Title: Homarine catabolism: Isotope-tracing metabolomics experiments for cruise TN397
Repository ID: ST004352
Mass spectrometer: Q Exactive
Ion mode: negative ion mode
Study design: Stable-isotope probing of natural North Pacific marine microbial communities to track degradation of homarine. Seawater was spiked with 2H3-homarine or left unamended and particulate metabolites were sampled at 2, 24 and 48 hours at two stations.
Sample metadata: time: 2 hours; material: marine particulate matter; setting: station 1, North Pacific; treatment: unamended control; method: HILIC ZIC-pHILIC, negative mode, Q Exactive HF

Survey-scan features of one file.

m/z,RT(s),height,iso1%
103.0291,305,5.2e4,-
249.0981,305,5.0e4,-
129.0548,305,5.8e4,-
69.0082,306,4.1e5,-
94.0399,306,1.6e5,-
79.0290,306,1.5e5,-
119.0479,306,6.7e4,-
126.0662,306,6.6e4,-
158.0546,306,6.4e4,-
134.0544,306,6.2e4,-
78.9657,306,5.4e4,-
172.0703,306,5.3e4,-
138.9400,306,5.0e4,-
107.0240,307,5.5e5,-
159.0669,307,5.4e5,10
138.0664,307,4.8e5,-
108.0556,307,4.3e5,-
93.0083,307,3.9e5,-
65.9974,307,3.9e5,-
116.0244,307,3.7e5,-
162.0665,307,3.6e5,-
99.0189,307,3.3e5,-
134.0714,307,3.1e5,-
121.0397,307,3.1e5,-
144.0558,307,3.0e5,-
84.0192,307,2.8e5,-
125.0346,307,2.3e5,-
123.0666,307,2.2e5,-
119.0604,307,2.2e5,-
161.0461,307,2.0e5,-
174.0778,307,1.8e5,-
133.0398,307,1.6e5,-
213.0889,307,1.5e5,-
127.0503,307,1.5e5,-
187.0733,307,1.5e5,-
117.0197,307,1.4e5,-
140.0456,307,1.4e5,-
184.0623,307,1.4e5,-
137.0347,307,1.4e5,-
152.0457,307,1.4e5,-
138.0300,307,1.3e5,-
185.0826,307,1.3e5,-
94.0035,307,1.3e5,-
80.0242,307,1.2e5,-
151.0617,307,1.2e5,-
203.0934,307,1.1e5,-
134.0588,307,1.1e5,-
150.0301,307,9.3e4,-
126.0299,307,9.1e4,-
228.0889,307,8.9e4,-
179.0569,307,7.7e4,-
151.0505,307,6.9e4,-
100.0029,307,6.1e4,-
112.0141,307,5.7e4,-
119.0435,307,5.0e4,-
135.0380,307,4.8e4,-
170.0465,307,4.7e4,-
86.0236,308,4.6e5,-
146.0715,308,3.6e5,-
189.0777,308,2.6e5,-
107.0370,308,2.3e5,-
135.0554,308,2.2e5,-
190.0728,308,1.8e5,-
201.0778,308,1.1e5,-
239.1057,308,1.0e5,-
125.0710,308,9.2e4,-
189.0889,308,8.0e4,-
176.0935,308,6.3e4,-
193.0728,308,5.9e4,-
157.0115,309,5.7e4,-
255.0999,313,6.0e4,-
76.0028,314,2.1e5,-
211.9119,314,6.6e4,-
311.1689,314,4.6e4,-
94.0400,315,1.6e5,-
117.0196,315,1.6e5,-
148.0620,315,1.5e5,-
105.9825,315,1.2e5,-
117.0447,315,1.2e5,-
199.0734,315,1.1e5,-
196.0624,315,8.9e4,-
147.0304,315,8.2e4,-
96.0444,315,8.1e4,-
200.0573,315,7.7e4,-
131.0434,315,7.6e4,-
176.0823,315,7.2e4,-
178.0727,315,7.1e4,-
106.0967,315,6.9e4,-
137.0540,315,6.4e4,-
85.0032,315,6.2e4,-
137.0711,315,6.2e4,-
223.0735,315,5.8e4,-
226.9577,315,4.9e4,-
160.0509,316,1.6e5,-
211.0734,316,8.2e4,-
97.0032,316,6.0e4,-
158.0352,316,5.4e4,-
129.0296,316,5.0e4,-
237.0892,316,4.9e4,-
61.0012,317,4.1e5,-
68.0242,317,8.5e4,-
78.9177,317,6.0e4,-
74.9896,317,5.8e4,-
214.0801,318,9.8e4,-
93.0002,319,5.1e5,-
61.0360,319,1.3e5,-
165.0186,319,7.6e4,-
117.0911,319,7.0e4,-
140.9854,320,1.5e5,-
218.1046,320,6.6e4,-
243.0999,320,6.2e4,-
164.0652,320,4.9e4,-
117.0547,321,5.1e4,-
249.1780,322,6.6e4,-
227.2017,323,5.4e4,-
123.0302,323,5.4e4,-
132.0193,323,5.3e4,-
239.1400,325,7.5e4,-
119.0347,326,6.9e4,-
85.0032,326,4.7e4,-
61.0270,327,1.2e5,-
176.0823,327,7.9e4,-
117.0911,327,4.9e4,-
117.0198,328,1.4e5,-
84.0443,328,1.0e5,-
248.7663,328,8.7e4,-
78.9657,328,7.1e4,-
106.0973,328,6.7e4,-
94.9307,328,6.0e4,-
179.0932,328,4.9e4,-
61.0006,329,6.2e5,-
152.0822,329,6.6e4,-
137.0540,329,6.6e4,-
239.1128,329,4.6e4,-
61.0271,330,9.9e4,-
103.0291,330,5.4e4,-
96.9763,332,4.0e5,-
147.0555,333,6.7e4,-
215.0930,333,5.8e4,-
175.0619,334,3.4e5,-
111.0189,334,2.6e5,-
137.0711,334,7.3e4,-
115.0139,334,6.8e4,-
193.0726,334,6.1e4,-
106.0601,334,4.7e4,-
177.0776,335,3.3e5,-
161.0825,335,2.8e5,-
185.0827,335,1.5e5,-
191.0933,335,1.3e5,-
143.0354,335,1.0e5,-
243.0999,335,1.0e5,-
110.0713,335,8.5e4,-
96.0192,335,8.0e4,-
131.0434,335,7.7e4,-
116.0343,335,7.0e4,-
107.0603,335,6.5e4,-
119.0434,335,6.2e4,-
215.1046,335,5.5e4,-
123.0383,335,5.3e4,-
115.0754,337,2.3e5,-
115.0058,337,8.0e4,-
95.9790,337,6.1e5,-
119.0352,337,8.4e4,-
165.0187,338,5.7e4,-
164.0571,339,7.0e4,-
103.0291,339,5.9e4,-
229.0843,341,6.0e4,-
61.0175,342,3.0e5,-
179.0568,342,1.2e5,-
112.0394,342,1.2e5,-
119.0479,342,9.0e4,-
223.0736,342,7.2e4,-
182.0467,342,6.3e4,-
116.9334,342,5.9e4,-
108.0322,342,5.6e4,-
172.0703,342,5.4e4,-
473.2834,342,4.9e4,-
141.0197,342,4.8e4,-
164.0652,343,4.7e4,-
135.0667,344,4.0e5,-
173.0826,344,3.3e5,-
98.0348,344,2.2e5,-
160.0621,344,1.8e5,-
135.0303,344,1.7e5,-
122.0713,344,1.3e5,-
139.0504,344,1.3e5,-
158.0716,344,1.2e5,-
166.0616,344,1.1e5,-
176.0572,344,1.1e5,-
125.0711,344,9.2e4,-
227.1049,344,8.7e4,-
211.0734,344,8.5e4,-
149.0541,344,8.2e4,-
154.0614,344,7.9e4,-
176.0936,344,7.8e4,-
230.1047,344,7.7e4,-
141.0659,344,7.6e4,-
96.0192,344,7.4e4,-
193.0726,344,7.3e4,-
93.0195,344,7.1e4,-
200.0574,344,7.1e4,-
66.0166,344,7.1e4,-
99.0553,344,7.0e4,-
252.1004,344,6.6e4,-
180.0774,344,6.1e4,-
217.0841,344,5.9e4,-
255.1002,344,5.8e4,-
175.0983,344,5.5e4,-
129.0299,344,5.5e4,-
123.0302,344,5.3e4,-
218.0680,344,5.1e4,-
231.1003,344,5.0e4,-
117.0198,345,1.5e5,-
164.0822,345,1.3e5,-
151.0505,345,6.7e4,-
61.1154,346,2.5e5,-
191.0569,346,7.8e4,-
132.0194,346,6.6e4,-
237.0892,346,5.3e4,-
197.0828,346,5.1e4,-
249.1779,346,5.0e4,-
149.0824,347,9.4e4,-
178.0616,347,7.4e4,-
126.0663,347,6.4e4,-
218.1046,347,6.2e4,-
242.1046,347,5.4e4,-
124.0588,347,5.0e4,-
199.0622,347,4.7e4,-
108.0386,347,1.6e5,-
156.0559,347,1.4e5,-
336.3277,348,8.5e4,-
165.0186,348,6.1e4,-
131.0434,349,8.8e4,-
132.0387,349,7.1e4,-
158.0352,349,6.0e4,-
61.0010,350,4.3e5,-
135.9700,350,9.6e4,-
138.0187,353,8.0e4,-
157.0113,353,6.5e4,-
134.0544,353,6.0e4,-
63.9913,353,5.0e4,-
124.0878,353,4.9e4,-
100.0393,354,1.3e5,-
227.2016,354,5.1e4,-
101.0345,355,8.9e4,-
193.0726,355,7.1e4,-
473.2832,355,4.9e4,-
115.0026,356,5.9e4,-
129.0448,357,5.2e4,-
228.0889,358,8.5e4,-
122.0543,358,6.4e4,-
160.0872,358,5.8e4,-
160.0702,358,5.5e4,-
138.9399,358,5.2e4,-
109.0509,358,1.1e5,-
210.0784,361,1.1e5,-
93.0196,361,7.8e4,-
129.0547,361,6.4e4,-
90.0086,362,5.6e5,-
172.0622,362,3.5e5,-
134.0714,362,2.5e5,-
235.1213,362,1.2e5,-
169.0513,362,8.7e4,-
152.0379,362,7.6e4,-
164.0571,362,6.5e4,-
170.0466,362,5.3e4,-
158.0545,362,5.0e4,-
164.0459,363,1.1e5,-
224.0941,363,6.0e4,-
96.0080,364,1.1e5,-
229.0843,364,7.4e4,-
227.1049,364,7.3e4,-
148.0701,364,6.4e4,-
132.0194,364,6.1e4,-
178.0616,364,5.7e4,-
199.1699,364,5.4e4,-
108.0322,364,5.4e4,-
99.0553,364,5.1e4,-
101.0345,365,7.8e4,-
78.9657,365,7.7e4,-
61.0012,366,3.5e5,-
61.0359,366,1.4e5,-
137.0540,366,7.0e4,-
134.0462,366,6.9e4,-
108.0556,367,3.0e5,-
91.0389,367,1.9e5,-
223.0736,367,5.8e4,-
112.0505,368,1.3e5,-
117.0195,368,1.1e5,-
166.0617,368,9.4e4,-
239.1400,368,7.2e4,-
238.1276,368,6.7e4,-
112.0141,368,5.6e4,-
115.0753,368,2.0e5,-
221.1545,368,6.5e4,-
157.0114,368,5.4e4,-
158.0352,369,7.3e4,-
119.0479,369,5.7e4,-
164.0651,371,5.1e4,-
151.0505,371,5.0e4,-
95.9790,372,6.2e5,-
119.0350,375,7.9e4,-
171.1384,375,6.5e4,-
76.9868,376,5.5e5,-
76.0028,376,1.9e5,-
137.0460,376,1.3e5,-
159.0299,376,8.8e4,-
61.0041,376,6.7e4,-
237.0891,376,4.6e4,-
172.0067,377,2.7e5,-
79.9562,377,6.7e4,-
138.9401,377,4.9e4,-
61.0431,379,5.8e4,-
200.0573,379,5.1e4,-
61.0015,380,2.7e5,-
178.0727,380,4.6e4,-
117.0196,381,9.5e4,-
473.2832,381,5.4e4,-
136.9414,381,5.2e4,-
94.9308,382,5.6e4,-
137.0541,382,4.8e4,-
218.1046,383,5.7e4,-
105.9825,383,5.2e4,-
248.7665,384,8.1e4,-
211.9123,384,5.8e4,-
249.1775,384,5.8e4,-
136.9475,385,1.0e5,-
126.0299,385,7.3e4,-
208.1102,385,4.6e4,-
227.1049,386,6.6e4,-
93.0002,386,6.1e4,-
179.0569,386,5.8e4,-
243.1001,386,5.3e4,-
164.0569,386,4.9e4,-
213.0892,387,1.1e5,-
94.0035,387,6.3e4,-
61.0270,388,1.2e5,-
151.0505,388,7.2e4,-
119.0479,388,5.2e4,-
239.1131,389,5.2e4,-
95.9750,389,1.1e5,-
85.0032,389,6.5e4,-
103.0291,389,5.0e4,-
230.1047,390,7.0e4,-
134.0544,390,6.8e4,-
228.0888,390,6.6e4,-
199.1699,390,5.9e4,-
114.0550,390,4.9e4,-
139.0616,391,6.2e4,-
123.0302,391,4.9e4,-
76.9868,392,5.0e5,-
87.0440,393,4.4e5,-
112.0142,393,9.7e4,-
155.0012,393,9.4e4,-
141.9367,393,5.6e4,-
116.9334,393,4.7e4,-
210.0592,394,1.9e5,-
121.0285,394,1.5e5,-
165.0186,394,8.9e4,-
93.0195,395,8.1e4,-
226.9467,395,5.1e4,-
68.0242,396,8.9e4,-
61.0172,397,5.1e5,-
169.0975,397,2.1e5,-
139.0156,397,1.3e5,-
82.9598,397,9.0e4,-
115.0026,397,5.6e4,-
141.0006,398,9.3e4,-
117.0910,399,5.4e4,-
139.9372,400,1.6e5,-
95.0603,400,8.4e4,-
235.9535,401,8.2e4,-
228.0696,401,6.1e4,-
79.9562,402,5.4e4,-
108.0192,403,2.6e5,-
80.0242,403,9.0e4,-
150.0300,403,7.6e4,-
65.9974,404,3.1e5,-
130.0863,404,2.1e5,-
214.0802,404,1.1e5,-
94.0035,404,9.8e4,-
96.0192,404,7.8e4,-
93.0447,404,7.2e4,-
85.0031,404,6.1e4,-
139.0616,404,6.1e4,-
134.0462,404,5.2e4,-
61.0057,405,6.2e4,-
109.9409,406,1.3e5,-
132.0194,406,6.9e4,-
125.0710,406,6.8e4,-
135.0667,407,2.7e5,-
160.0620,407,1.9e5,-
202.0731,407,1.9e5,-
61.0038,407,1.3e5,-
178.0615,407,1.1e5,-
179.0568,407,1.0e5,-
154.0613,407,9.1e4,-
204.0886,407,9.1e4,-
193.0725,407,9.0e4,-
243.0999,407,8.4e4,-
